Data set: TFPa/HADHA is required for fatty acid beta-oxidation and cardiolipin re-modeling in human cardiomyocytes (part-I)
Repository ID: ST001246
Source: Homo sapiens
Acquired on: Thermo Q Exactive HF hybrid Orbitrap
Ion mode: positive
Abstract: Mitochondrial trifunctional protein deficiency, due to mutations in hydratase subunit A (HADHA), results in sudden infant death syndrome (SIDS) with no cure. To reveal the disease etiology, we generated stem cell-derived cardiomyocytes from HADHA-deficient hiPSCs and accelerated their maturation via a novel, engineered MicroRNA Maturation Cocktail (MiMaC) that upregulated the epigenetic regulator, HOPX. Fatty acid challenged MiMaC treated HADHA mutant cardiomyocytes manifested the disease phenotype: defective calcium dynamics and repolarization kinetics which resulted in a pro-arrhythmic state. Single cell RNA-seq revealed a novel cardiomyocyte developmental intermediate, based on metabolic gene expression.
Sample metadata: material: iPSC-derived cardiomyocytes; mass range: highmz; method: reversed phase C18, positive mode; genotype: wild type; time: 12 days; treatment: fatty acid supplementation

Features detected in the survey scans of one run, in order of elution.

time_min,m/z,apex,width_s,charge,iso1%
6.53,1975.0193,7.9e4,4,-,-
6.53,1558.6867,7.9e4,4,-,-
6.53,1556.1753,7.4e4,3,-,-
6.53,1559.1754,7.4e4,5,1,62
6.53,1977.0125,7.3e4,3,-,-
6.53,1239.4969,7.2e4,2,2,110
6.53,1952.5118,7.1e4,4,1,117
6.53,1208.4339,5.5e4,5,2,157
6.53,1940.5177,5.2e4,4,1,181
6.53,1967.0286,5.2e4,3,2,207
6.53,1277.4555,4.7e4,5,2,107
6.53,1237.9071,4.1e4,4,-,-
6.54,1591.2502,3.3e5,5,1,108
6.54,1593.7836,3.1e5,5,2,285
6.54,1640.8039,2.6e5,4,2,147
6.54,1231.5143,2.5e5,4,2,92
6.54,1561.2005,2.4e5,6,1,107
6.54,1550.1449,2.3e5,4,1,98
6.54,1604.7800,2.3e5,5,2,176
6.54,1665.3259,2.2e5,4,-,-
6.54,1270.9833,2.2e5,5,2,159
6.54,1563.7207,1.9e5,4,2,112
6.54,1639.2564,1.9e5,2,-,-
6.54,1552.7310,1.6e5,4,2,96
6.54,1234.9680,1.5e5,4,2,75
6.54,1591.7698,1.4e5,4,2,250
6.54,1510.1558,1.4e5,4,1,97
6.54,1486.1591,1.4e5,4,1,82
6.54,1610.2240,1.4e5,5,2,196
6.54,1781.3789,1.3e5,5,1,92
6.54,1589.7461,1.3e5,5,2,214
6.54,1586.7423,1.3e5,4,-,-
6.54,1706.3101,1.2e5,5,1,127
6.54,1974.0806,1.1e5,5,-,-
6.54,1959.0689,1.1e5,3,2,122
6.54,1537.1875,1.1e5,6,-,-
6.54,1626.6066,1.0e5,3,1,90
6.54,1645.2800,9.8e4,5,-,-
6.54,1357.8937,8.8e4,4,1,76
6.54,1436.1389,8.5e4,6,1,93
6.54,1276.9575,8.0e4,4,1,63
6.54,1969.0515,7.7e4,4,1,172
6.54,1931.5203,7.7e4,2,-,-
6.54,1213.4515,7.5e4,6,-,-
6.54,1948.0713,7.5e4,3,-,-
6.54,1275.9924,6.9e4,3,2,128
6.54,1974.5727,6.9e4,3,-,-
6.54,1980.0356,6.2e4,5,2,146
6.54,1677.3151,6.0e4,2,2,200
6.54,1992.0365,6.0e4,4,2,152
6.54,1957.5341,6.0e4,3,-,-
6.54,1562.7203,5.8e4,4,-,-
6.54,1247.9770,5.6e4,4,-,-
6.54,1262.9852,5.4e4,4,-,-
6.54,1227.9136,5.4e4,7,-,-
6.54,1267.9651,5.4e4,4,2,172
6.54,1550.7135,5.3e4,4,-,-
6.54,1217.4183,4.8e4,3,-,-
6.54,1710.2917,4.7e4,4,-,-
6.55,1231.0071,3.5e5,5,1,65
6.55,1585.2670,3.5e5,4,1,102
6.55,1652.8057,2.7e5,5,2,106
6.55,1627.7841,1.8e5,4,1,146
6.55,1582.7921,1.8e5,4,2,154
6.55,1581.2734,1.6e5,4,2,123
6.55,1621.2857,1.3e5,3,-,-
6.55,1631.7870,1.2e5,5,2,98
6.55,1644.7552,8.5e4,4,1,105
6.55,1998.0982,7.9e4,3,2,153
6.55,1989.6089,7.6e4,3,2,138
6.55,1970.0472,7.5e4,5,2,221
6.55,1493.2324,6.0e4,3,1,87
6.55,1957.0426,5.9e4,3,-,-
6.55,1570.7816,5.6e4,4,-,-
6.55,1284.4883,3.7e4,5,-,-
6.56,1217.9987,1.4e5,4,2,93
6.56,1634.7535,1.2e5,5,-,-
6.56,1987.1026,7.5e4,4,-,-
6.56,1226.4934,6.6e4,2,-,-
6.56,1999.6026,4.9e4,3,-,-
6.56,1938.4893,4.1e4,3,-,-
6.57,1622.8359,2.8e5,4,1,79
6.57,1664.8255,1.5e5,4,1,112
6.57,1609.2369,1.3e5,3,-,-
6.57,1611.8423,1.1e5,4,1,100
6.57,1616.8034,9.9e4,3,-,-
6.57,1681.7778,9.3e4,5,2,161
6.57,1609.8093,9.1e4,4,1,68
6.57,1659.2701,8.2e4,5,1,103
6.57,1614.7885,8.0e4,2,-,-
6.57,1987.5912,6.9e4,3,-,-
6.57,1603.7658,6.6e4,5,-,-
6.57,1233.9563,6.2e4,3,2,170
6.57,1260.9899,5.7e4,2,-,-
6.57,1279.9558,3.9e4,5,-,-
6.58,1592.7755,1.7e5,4,-,-
6.58,1626.7656,1.1e5,4,-,-
6.58,1580.7736,9.8e4,4,-,-
6.58,1263.4864,8.8e4,4,-,-
6.58,1709.3067,8.3e4,5,-,-
6.58,1783.3863,7.3e4,5,-,-
6.58,1254.9622,5.4e4,2,2,113
6.58,1686.2857,5.2e4,2,-,-
6.58,1221.4592,5.1e4,2,2,141
6.58,1707.7991,4.3e4,2,-,-
6.58,1693.7940,4.3e4,2,1,123
6.58,1687.2588,3.9e4,2,-,-
6.58,1249.9749,3.8e4,2,2,114
6.58,1215.9899,3.6e5,3,2,153
6.58,1604.3174,2.6e5,1,-,-
6.58,1257.9785,2.2e5,4,2,166
6.58,1639.2895,2.2e5,2,2,103
6.58,1651.8058,1.4e5,5,2,200
6.58,1630.7897,1.1e5,1,-,-
6.58,1680.2830,1.0e5,3,1,157
6.58,1300.9699,9.0e4,6,2,90
6.58,1630.2198,7.7e4,4,-,-
6.58,1515.2136,5.6e4,4,1,116
6.58,1668.7757,5.5e4,3,2,142
6.58,1700.2745,5.4e4,2,-,-
6.58,1698.2397,4.8e4,2,-,-
6.58,1660.7599,4.5e4,3,1,120
6.58,1673.2770,4.3e4,2,-,-
6.58,1219.9355,4.1e4,2,-,-
6.58,1263.9405,3.7e4,2,-,-
6.59,1480.2068,2.0e5,3,1,91
6.59,1244.9679,1.4e5,3,2,165
6.59,1680.2975,1.4e5,2,1,118
6.59,1654.2834,1.2e5,1,-,-
6.59,1668.2847,9.2e4,2,1,85
6.59,1683.2939,8.9e4,4,-,-
6.59,1999.1130,8.3e4,2,-,-
6.59,1232.4506,8.2e4,5,2,175
6.59,1655.7511,6.7e4,3,1,68
6.59,1538.1997,6.5e4,6,-,-
6.59,1202.9824,6.3e4,3,2,117
6.59,1578.3113,6.0e4,2,-,-
6.59,1273.9492,5.8e4,2,2,155
6.59,1663.2301,5.4e4,3,-,-
6.59,1224.9540,4.7e4,2,-,-
6.59,1253.9345,4.7e4,2,2,95
6.59,1710.2767,4.6e4,2,1,135
6.59,1695.2824,4.2e4,2,2,105
6.59,1205.4931,4.0e4,2,-,-
6.59,1663.7289,4.0e4,2,-,-
6.59,1279.4626,3.9e4,2,-,-
6.59,1454.1914,1.6e5,2,1,98
6.59,1614.2383,1.1e5,2,-,-
6.59,1286.9538,7.9e4,3,2,141
6.59,1317.4393,6.6e4,3,1,75
6.59,1228.9196,5.3e4,2,-,-
6.59,1261.4272,5.0e4,3,2,126
6.59,1227.4104,4.5e4,3,-,-
6.59,1304.4260,4.5e4,3,2,104
6.59,1329.9441,4.4e4,2,2,95
6.59,1317.9401,4.4e4,2,2,113
6.59,1231.9664,4.2e4,1,-,-
6.59,1748.1998,4.0e4,2,1,102
6.59,1270.9035,3.6e4,2,-,-
6.60,1228.4157,7.4e4,7,-,-
6.60,1637.2214,6.6e4,2,1,83
6.60,1638.8057,6.0e4,1,-,-
6.60,1629.2147,5.4e4,2,-,-
6.60,1436.1834,4.7e4,1,1,91
6.60,1676.2368,4.6e4,2,1,120
6.60,1242.4318,3.9e4,1,-,-
6.60,1303.9234,3.6e4,2,-,-
6.75,1236.0393,7.0e4,2,-,-
6.76,1237.0427,5.7e4,2,-,-
6.76,1246.1121,4.0e4,3,1,99
6.79,1312.0697,3.8e5,3,1,91
6.79,1387.8846,7.9e4,4,1,78
6.79,1215.0474,6.1e4,4,-,-
6.79,1366.9039,4.5e4,4,1,48
6.80,1365.8918,7.0e4,5,-,-
6.80,1315.0789,5.8e4,3,1,27
6.81,1478.2086,4.6e4,3,-,-
6.82,1321.8772,4.2e4,4,-,-
6.82,1383.8511,3.8e4,4,-,-
6.82,1261.1060,2.4e5,3,-,-
6.82,1238.0491,2.1e5,3,1,91
6.82,1288.0640,1.9e5,3,1,90
6.82,1419.8272,1.6e5,4,1,77
6.82,1211.0867,9.3e4,3,1,61
6.82,1477.7867,5.2e4,4,1,82
6.82,1477.2051,4.6e4,3,-,-
6.83,1642.3478,4.5e4,3,1,108
6.83,1322.8807,3.8e4,4,1,34
6.83,1262.1111,1.5e5,2,-,-
6.83,1342.8962,9.9e4,4,-,-
6.83,1287.1221,4.9e4,3,-,-
6.84,1263.1166,1.0e5,3,-,-
6.84,1617.3364,6.7e4,3,-,-
6.85,1237.1043,3.9e5,3,1,80
6.85,1265.0692,2.2e5,3,1,48
6.85,1210.1424,8.7e4,3,1,75
6.85,1564.2098,8.6e4,3,1,98
6.85,1426.2415,6.4e4,2,1,59
6.85,1616.3356,6.3e4,3,-,-
6.85,1400.2277,5.2e4,3,1,95
6.85,1236.1595,4.0e4,3,-,-
6.85,1428.1768,3.7e4,4,1,53
6.85,1618.3377,3.6e4,3,1,37
6.85,1557.2103,3.5e4,3,-,-
6.85,1586.1926,7.5e4,3,1,93
6.85,1609.1764,6.9e4,3,1,55
6.85,1630.1506,6.0e4,3,1,98
6.86,1608.1715,6.6e4,3,-,-
6.91,1314.2087,1.5e5,4,1,87
6.91,1289.1344,1.1e5,3,1,87
6.94,1288.1921,5.4e4,4,-,-
7.04,1216.7486,8.2e4,4,1,71
7.07,1220.3490,1.6e5,3,1,115
7.08,1263.1401,7.4e4,3,-,-
7.09,1262.1358,8.0e4,3,-,-
7.09,1264.1435,3.6e4,3,-,-
7.21,1274.5172,1.4e5,3,2,95
7.21,1246.0388,1.3e5,3,1,24
7.21,1246.5430,7.7e4,3,-,-
7.21,1304.9996,7.0e4,3,1,53
7.21,1655.3995,5.1e4,3,1,36
7.21,1346.9874,4.0e4,3,-,-
7.21,1363.4574,3.7e4,3,1,54
7.22,1317.5075,5.2e4,3,1,41
7.22,1332.4758,4.9e4,3,-,-
7.22,1711.3495,3.7e4,3,-,-
7.22,1318.0085,3.6e4,3,-,-
7.22,1303.4976,8.9e4,3,-,-
7.22,1276.0191,6.3e4,3,1,21
7.23,1245.0357,9.9e4,3,2,166
7.23,1274.0155,8.4e4,3,-,-
7.23,1630.4066,6.0e4,2,1,100
7.23,1302.9956,6.0e4,3,-,-
7.23,1305.5043,5.7e4,3,-,-
7.23,1362.4549,4.4e4,4,2,100
7.23,1345.9860,3.9e4,3,2,121
7.23,1288.5307,3.8e4,3,-,-
7.23,1652.3860,2.3e5,2,1,108
7.23,1275.5186,1.0e5,3,1,31
7.23,1303.9969,1.0e5,3,2,92
7.23,1332.9761,6.9e4,3,2,111
7.23,1510.2594,6.2e4,2,1,103
7.23,1317.0063,4.8e4,3,-,-
7.23,1331.9738,3.8e4,3,-,-
7.38,1216.0706,7.9e4,3,1,83
7.41,1242.0861,6.7e4,3,1,85
7.43,1268.0992,8.0e4,3,1,86
7.46,1293.1660,3.0e5,2,1,91
7.46,1251.1506,3.7e4,4,-,-
7.47,1267.1506,4.6e4,2,1,83
7.49,1482.3064,7.1e4,3,1,105
7.50,1270.2379,3.5e4,3,1,88
7.51,1266.2060,2.3e5,3,1,89
7.51,1302.2449,6.8e4,3,1,95
7.52,1294.3656,1.4e5,4,1,118
7.53,1276.2288,7.6e4,3,1,91
7.54,1250.2120,3.7e4,3,1,83
7.94,1368.3883,8.8e4,4,1,132
8.14,1325.2793,6.0e4,4,-,-
8.15,1322.2696,4.2e5,4,1,97
8.17,1306.2752,3.9e4,3,1,95
8.32,1442.4072,6.4e4,4,1,131
8.67,1517.4272,6.3e4,4,-,-
8.68,1518.4262,8.1e4,4,1,80
8.68,1516.4266,4.6e4,4,-,-
8.76,1441.9140,8.6e4,3,-,-
8.77,1442.9176,8.3e4,4,-,-
8.78,1464.8991,7.2e4,6,-,-
8.78,1443.9241,4.6e4,6,-,-
8.79,1543.9586,6.6e4,5,-,-
8.79,1565.9486,4.1e4,2,1,94
8.80,1397.9495,2.7e5,9,-,-
8.80,1414.9768,2.3e5,9,1,88
8.80,1419.9314,2.1e5,9,1,96
8.80,1597.8864,1.9e5,4,1,102
8.80,1399.9567,9.0e4,6,-,-
8.80,1463.8992,8.8e4,7,-,-
8.80,1608.8200,8.7e4,4,-,-
8.80,1464.9936,8.5e4,9,-,-
8.80,1655.8429,7.6e4,4,1,105
8.80,1530.4418,6.9e4,5,1,49
8.80,1512.4105,6.3e4,3,-,-
8.80,1624.9119,6.0e4,4,1,105
8.80,1714.8026,5.6e4,4,1,116
8.80,1465.9050,5.6e4,6,-,-
8.80,1625.8906,5.4e4,3,1,69
8.80,1603.3558,5.2e4,5,-,-
8.80,1383.3996,5.0e4,4,1,115
8.80,1569.4086,4.9e4,3,-,-
8.80,1681.8590,4.2e4,4,1,134
8.80,1466.4152,3.9e4,4,1,60
8.80,1565.9254,3.9e4,3,-,-
8.80,1598.3857,3.7e4,5,1,100
8.80,1674.3285,3.6e4,2,2,148
8.81,1494.0160,2.6e5,3,1,24
8.81,1547.8680,2.5e5,5,-,-
8.81,1515.4210,2.1e5,4,-,-
8.81,1470.9413,2.1e5,4,-,-
8.81,1606.8301,1.2e5,4,-,-
8.81,1540.4318,8.8e4,4,-,-
8.81,1520.3872,7.8e4,4,-,-
8.81,1462.9182,6.6e4,6,-,-
8.81,1602.8609,6.2e4,3,-,-
8.81,1633.3375,5.4e4,5,-,-
8.81,1773.7591,5.3e4,2,1,74
8.81,1610.8458,5.3e4,4,-,-
8.81,1664.7845,4.9e4,3,1,161
8.81,1614.8624,3.8e4,3,-,-
8.81,1725.7347,3.8e4,3,-,-
8.81,1721.7506,3.6e4,2,-,-
8.81,1479.9235,1.5e5,4,-,-
8.81,1618.8766,3.7e4,2,-,-
8.81,1621.8395,3.5e4,3,-,-
8.81,1570.4075,4.6e4,4,-,-
8.81,1487.4063,3.8e4,3,-,-
8.81,1466.9118,3.7e4,4,-,-
8.82,1478.9152,1.0e5,4,2,159
8.82,1663.7853,5.8e4,4,-,-
8.82,1578.3450,4.3e4,3,-,-
8.82,1520.8771,3.6e4,2,-,-
8.83,1548.8713,2.8e5,4,1,79
8.83,1490.4141,1.7e5,4,-,-
8.83,1468.4286,1.3e5,4,1,79
8.83,1607.8213,1.1e5,4,-,-
8.83,1605.8249,9.5e4,4,-,-
8.83,1483.8919,7.6e4,3,1,88
8.83,1573.3764,7.3e4,5,-,-
8.83,1609.8318,7.0e4,5,-,-
8.83,1548.3728,5.7e4,4,1,110
8.83,1519.3867,4.7e4,4,-,-
8.83,1713.8004,4.4e4,4,-,-
8.83,1632.3359,4.2e4,5,-,-
8.83,1602.3590,4.1e4,4,-,-
8.83,1476.4092,3.8e4,3,-,-
8.83,1722.7470,3.6e4,3,-,-
8.83,1504.4270,2.4e5,7,-,-
8.83,1544.3997,1.1e5,4,-,-
8.83,1564.8520,3.8e4,3,-,-
8.83,1461.9132,7.6e4,6,-,-
8.83,1551.8759,7.4e4,4,1,83
8.83,1690.8009,7.1e4,4,1,104
8.83,1541.4263,5.9e4,4,-,-
8.83,1611.8516,5.0e4,5,-,-
8.83,1650.8258,4.9e4,4,-,-
8.83,1630.8324,4.7e4,5,-,-
8.83,1634.3354,3.9e4,3,2,233
8.83,1625.3463,3.7e4,4,-,-
8.83,1645.3450,3.5e4,4,-,-
8.83,1619.3299,3.5e4,4,1,108
8.84,1532.3961,1.2e5,3,2,124
8.84,1557.9103,1.1e5,4,1,107
8.84,1534.9174,7.2e4,6,-,-
8.84,1637.8672,6.2e4,2,-,-
8.84,1501.4157,5.7e4,8,-,-
8.84,1660.8625,5.6e4,5,-,-
8.84,1646.8562,5.1e4,2,-,-
8.84,1569.8763,5.0e4,5,-,-
8.84,1559.3799,4.3e4,2,-,-
8.84,1595.8657,4.3e4,3,1,110
8.84,1643.8629,3.7e4,2,1,89
8.84,1615.3627,3.4e4,5,2,202
8.85,1492.4336,3.9e5,5,1,66
8.85,1492.9241,3.1e5,3,-,-
8.85,1481.9373,3.1e5,4,-,-
8.85,1503.4239,2.8e5,6,-,-
8.85,1482.4404,1.8e5,2,-,-
8.85,1631.8379,1.3e5,3,1,122
8.85,1600.8987,1.1e5,6,1,99
8.85,1527.9183,8.5e4,3,2,175
8.85,1558.4026,7.8e4,3,2,156
8.85,1587.3891,7.2e4,3,2,128
8.85,1556.9003,7.1e4,4,-,-
8.85,1603.8630,6.8e4,6,1,116
8.85,1589.8641,6.2e4,2,1,104
8.85,1591.3558,5.2e4,4,2,146
8.85,1526.4261,4.8e4,2,-,-
8.85,1583.3808,4.1e4,3,-,-
8.85,1662.8361,4.0e4,3,-,-
8.85,1536.9142,3.8e4,4,-,-
8.86,1398.9524,2.3e5,9,-,-
8.86,1584.9233,1.1e5,2,-,-
8.86,1593.8653,8.6e4,6,-,-
8.86,1571.3724,7.7e4,3,-,-
8.86,1561.3734,7.4e4,4,2,139
8.86,1572.8803,7.1e4,5,-,-
8.86,1478.4214,5.6e4,2,-,-
8.86,1519.4389,5.5e4,4,-,-
8.86,1512.0655,4.9e4,3,-,-
8.86,1580.3599,3.9e4,4,1,73
8.87,1510.4098,1.1e5,8,-,-
8.87,1500.9042,8.8e4,6,-,-
8.88,1431.9703,1.8e5,3,1,115
8.88,1489.4198,1.1e5,3,-,-
8.89,1521.9800,4.0e5,3,1,64
8.89,1491.4349,3.8e5,4,-,-
8.89,1551.0966,3.7e5,4,1,142
8.89,1513.4180,3.5e5,8,2,123
8.89,1503.9175,3.2e5,5,-,-
8.89,1482.9471,2.9e5,4,2,119
8.89,1509.0468,2.7e5,2,1,79
